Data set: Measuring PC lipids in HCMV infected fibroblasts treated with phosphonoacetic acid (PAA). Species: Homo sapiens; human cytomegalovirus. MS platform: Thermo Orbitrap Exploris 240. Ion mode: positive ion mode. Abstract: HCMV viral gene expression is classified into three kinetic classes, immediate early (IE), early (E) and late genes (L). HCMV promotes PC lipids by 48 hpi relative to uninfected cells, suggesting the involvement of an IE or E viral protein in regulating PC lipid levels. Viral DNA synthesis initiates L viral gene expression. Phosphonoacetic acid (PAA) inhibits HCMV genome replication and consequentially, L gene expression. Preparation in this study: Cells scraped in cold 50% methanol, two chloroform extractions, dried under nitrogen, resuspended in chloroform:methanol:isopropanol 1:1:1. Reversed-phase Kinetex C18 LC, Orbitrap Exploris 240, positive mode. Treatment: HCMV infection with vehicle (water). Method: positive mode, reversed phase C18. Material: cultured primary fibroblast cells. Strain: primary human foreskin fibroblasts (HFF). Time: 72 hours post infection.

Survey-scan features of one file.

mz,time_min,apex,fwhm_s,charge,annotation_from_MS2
918.542,7.53,1.3e6,19,-,
625.381,7.53,1.1e6,8,-,
744.554,7.54,8.5e7,6,1,
768.589,7.54,1.3e7,10,1,
744.590,7.54,1.1e7,14,1,
766.535,7.54,6.6e6,6,1,
706.574,7.54,1.8e6,11,1,
1526.113,7.54,1.7e6,7,-,
1488.101,7.54,1.7e6,4,-,
822.601,7.54,1.3e6,13,-,
727.505,7.54,1.2e6,9,-,
792.554,7.56,1.1e7,6,1,
748.585,7.56,9.1e6,10,1,PC 33:0; C41H82NO8P [M+H]+
798.540,7.56,4.4e6,10,-,C45H78NNaO7P+
742.574,7.56,2.6e6,12,-,PC O-34:3; C42H80NO7P [M+H]+
738.543,7.56,2.1e6,10,-,C42H77NO7P+
1570.176,7.56,2.0e6,11,1,
1569.164,7.56,9.3e5,13,-,
540.535,7.58,4.6e6,5,1,
818.607,7.58,2.8e6,10,1,PC O-40:7; C48H84NO7P [M+H]+
1550.118,7.58,1.9e6,9,1,
1546.178,7.59,9.7e6,9,1,
1528.127,7.59,3.8e6,9,1,
1536.095,7.59,1.6e6,4,1,
1513.104,7.59,1.6e6,4,-,
768.554,7.61,5.7e7,6,1,
790.533,7.61,4.0e6,6,1,
1554.144,7.61,3.1e6,6,1,
1596.193,7.61,1.4e6,7,-,
1576.131,7.61,1.4e6,7,1,
730.574,7.61,1.1e6,17,-,
786.600,7.62,4.5e8,10,1,C44H85NO8P+
1572.193,7.62,6.2e6,7,1,
480.308,7.62,1.8e6,5,-,LPE 18:1; C23H46NO7P [M+H]+
504.308,7.62,1.2e6,6,-,
869.675,7.62,9.6e5,7,-,
809.586,7.66,9.4e6,10,-,
798.601,7.66,4.6e6,19,1,C45H85NO8P+
268.300,7.66,4.3e6,4,1,C18H38N+
830.638,7.66,1.7e6,10,-,
739.546,7.66,1.0e6,10,-,
810.601,7.67,3.6e7,19,1,C46H85NO8P+
794.605,7.67,1.6e7,11,1,PC O-38:5; C46H84NO7P [M+H]+
794.569,7.67,6.0e6,7,1,
824.556,7.67,2.6e6,11,1,
944.556,7.67,1.7e6,7,1,
842.591,7.67,1.5e6,13,1,
1597.197,7.67,1.0e6,8,-,
732.590,7.69,3.3e6,10,1,C41H83NO7P+
1108.771,7.69,2.0e6,6,1,
563.467,7.69,1.8e6,5,-,C35H63O5+
1130.753,7.69,1.3e6,4,1,
537.535,7.70,2.5e7,6,1,C34H69N2O2+
638.656,7.70,2.3e7,6,1,
726.543,7.70,1.8e7,5,1,
624.640,7.70,1.6e7,6,1,
596.609,7.70,5.3e6,6,1,
610.624,7.70,4.5e6,6,1,
748.525,7.70,2.0e6,6,1,
1512.136,7.70,1.1e6,5,1,
610.184,7.72,3.7e6,4,1,
1488.137,7.72,9.4e5,9,1,
702.543,7.74,3.0e7,6,1,C39H77NO7P+
1134.787,7.74,6.8e6,6,1,
1156.768,7.74,6.1e6,5,1,
724.525,7.74,3.7e6,6,1,C39H76NO7P [M+Na]+
774.601,7.78,2.3e7,13,1,
836.616,7.78,8.9e6,17,1,
753.562,7.78,8.7e6,11,-,
1194.816,7.78,1.9e6,6,1,
824.616,7.78,1.8e6,12,1,C47H87NO8P+
775.544,7.78,1.5e6,10,-,
782.650,7.80,1.2e6,8,1,
502.293,7.80,9.8e5,5,-,
720.554,7.80,9.6e5,6,1,C39H79NO8P+
758.605,7.80,9.4e5,20,-,
722.597,7.81,1.3e6,12,-,
728.559,7.83,1.1e7,8,1,C41H79NO7P+
776.560,7.83,4.3e6,6,1,C45H79NO7P+
794.569,7.83,4.3e6,6,-,C45H81NO8P+
759.637,7.83,2.4e6,10,1,C43H88N2O6P+
750.539,7.83,1.8e6,4,-,
740.559,7.85,1.7e6,8,1,
752.559,7.86,1.8e7,11,-,
720.590,7.86,1.3e7,12,1,
774.541,7.86,3.2e6,11,-,
744.590,7.88,1.1e7,10,-,
1361.864,7.88,2.2e6,5,1,
1339.882,7.88,1.1e6,5,1,
770.569,7.89,3.1e7,6,1,
800.616,7.89,9.6e6,10,1,C45H87NO8P+
566.551,7.89,3.7e6,5,1,Cer 36:1;O2; C36H71NO3 [M+H]+
792.551,7.89,3.4e6,7,1,
548.540,7.89,3.2e6,5,1,C36H70NO2+
1516.126,7.89,2.6e6,5,1,
847.690,7.89,2.0e6,6,1,
946.718,7.89,1.4e6,4,1,
1538.110,7.89,1.4e6,5,1,
833.675,7.89,1.2e6,5,-,
605.549,7.89,1.1e6,6,1,
1498.120,7.89,9.9e5,5,1,
667.671,7.89,9.3e5,5,1,
746.570,7.91,7.7e7,6,1,
812.616,7.91,3.2e7,18,1,C46H86NO8P [M+H]+
785.653,7.91,1.1e7,10,1,C45H90N2O6P+
768.552,7.91,1.0e7,6,1,
770.605,7.91,8.9e6,14,1,
1492.130,7.91,3.0e6,5,1,
820.621,7.91,1.9e6,25,1,PC O-40:6; C48H86NO7P [M+H]+
1514.112,7.91,1.6e6,5,1,
784.526,7.91,1.4e6,6,1,
862.632,7.91,1.2e6,11,1,
746.605,7.93,6.1e7,10,1,
763.604,7.93,3.5e6,9,1,
808.666,7.93,2.3e6,5,1,
830.647,7.93,1.4e6,6,1,
796.585,7.94,9.6e6,8,1,C45H83NO8P+
972.734,7.94,4.3e6,5,1,C54H101NO13 [M+H]+
994.716,7.94,2.6e6,5,1,
716.559,7.94,1.2e6,11,1,
558.509,7.94,1.0e6,5,-,
778.574,7.96,4.9e6,11,1,C45H81NO7P+
818.566,7.96,1.5e6,5,1,C45H82NNaO8P+
796.621,7.97,8.8e6,16,1,
811.668,7.99,1.9e7,10,1,SM 42:3;O2; C47H91N2O6P [M+H]+
772.585,8.01,7.8e6,10,1,C43H83NO8P+
833.650,8.01,2.4e6,10,1,
794.567,8.01,1.5e6,10,1,
429.240,8.01,1.4e6,436,-,
734.605,8.01,9.4e5,12,1,
772.621,8.02,1.5e7,11,1,PC O-36:2; C44H86NO7P [M+H]+
826.573,8.02,2.0e6,9,1,
947.576,8.02,1.1e6,11,-,
788.616,8.04,2.1e8,11,1,C44H86NO8P [M+H]+
1576.226,8.04,1.1e6,6,1,
838.632,8.05,7.6e6,14,1,
754.574,8.07,1.2e7,10,1,C43H80NO7P [M+H]+
946.573,8.07,3.0e6,11,-,
776.557,8.07,2.7e6,7,1,
584.525,8.07,1.5e6,6,1,DG 32:1; C35H66O5 [M+NH4]+
684.203,8.10,4.9e6,4,1,
822.636,8.10,1.5e6,14,1,C48H89NO7P+
1136.803,8.12,5.3e6,6,1,
1158.784,8.12,4.9e6,6,1,
799.668,8.12,4.3e6,10,1,SM 41:2;O2; C46H91N2O6P [M+H]+
814.632,8.13,2.8e7,13,1,
826.632,8.15,1.3e6,20,-,
1184.797,8.15,9.3e5,5,-,
764.574,8.16,2.1e8,5,1,
750.558,8.16,1.5e8,5,1,
722.527,8.16,3.8e7,6,1,
736.543,8.16,3.1e7,6,1,
680.480,8.16,3.0e7,6,1,
730.574,8.16,9.3e6,6,1,C41H81NO7P+
1342.926,8.16,6.6e6,5,1,
707.491,8.16,5.7e6,5,1,
780.591,8.16,5.4e6,10,-,
1413.004,8.16,4.4e6,5,1,
685.435,8.16,3.6e6,5,1,
1427.019,8.16,2.5e6,5,1,
850.610,8.16,2.4e6,5,1,
1384.972,8.16,1.5e6,4,1,
878.642,8.16,1.2e6,6,1,
701.409,8.16,1.0e6,7,1,
865.628,8.16,9.4e5,6,-,
663.453,8.18,9.8e7,5,1,
778.590,8.18,4.4e6,5,1,
778.553,8.18,3.1e6,5,1,
593.597,8.18,1.6e6,6,1,
1070.757,8.18,1.6e6,5,1,
694.719,8.18,1.4e6,7,-,
1398.989,8.18,1.3e6,5,1,
680.702,8.18,1.1e6,5,1,
802.571,8.18,1.1e6,10,1,C45H82NNaO7P+
695.721,8.18,9.9e5,5,-,
784.666,8.20,6.0e6,5,1,HexCer 40:1;O2; C46H89NO8 [M+H]+
806.648,8.20,4.2e6,6,1,
1228.012,8.20,1.4e6,4,1,
565.566,8.21,2.2e7,5,1,C36H73N2O2+
666.687,8.21,1.7e7,6,1,
652.671,8.21,1.1e7,6,1,
624.640,8.21,5.0e6,5,1,
638.656,8.21,3.7e6,6,1,
781.594,8.21,2.7e6,10,-,
820.583,8.23,1.3e6,6,1,C45H84NNaO8P+
810.682,8.24,2.0e7,5,1,
832.663,8.24,1.3e7,5,1,
798.600,8.24,6.5e6,6,1,C45H85NO8P+
911.802,8.24,3.9e6,5,1,
869.755,8.24,3.2e6,5,1,
848.637,8.24,2.4e6,5,1,
883.771,8.24,2.0e6,5,1,
792.671,8.24,2.0e6,5,1,
897.786,8.24,1.7e6,5,1,
787.669,8.31,1.2e7,9,1,
756.590,8.31,2.7e6,9,1,C43H83NO7P+
802.632,8.31,1.5e6,15,1,PC 37:1; C45H88NO8P [M+H]+
809.650,8.31,1.5e6,9,1,
974.750,8.32,3.9e6,5,1,Hex2Cer 42:1;O2; C54H103NO13 [M+H]+
996.732,8.32,2.9e6,5,1,
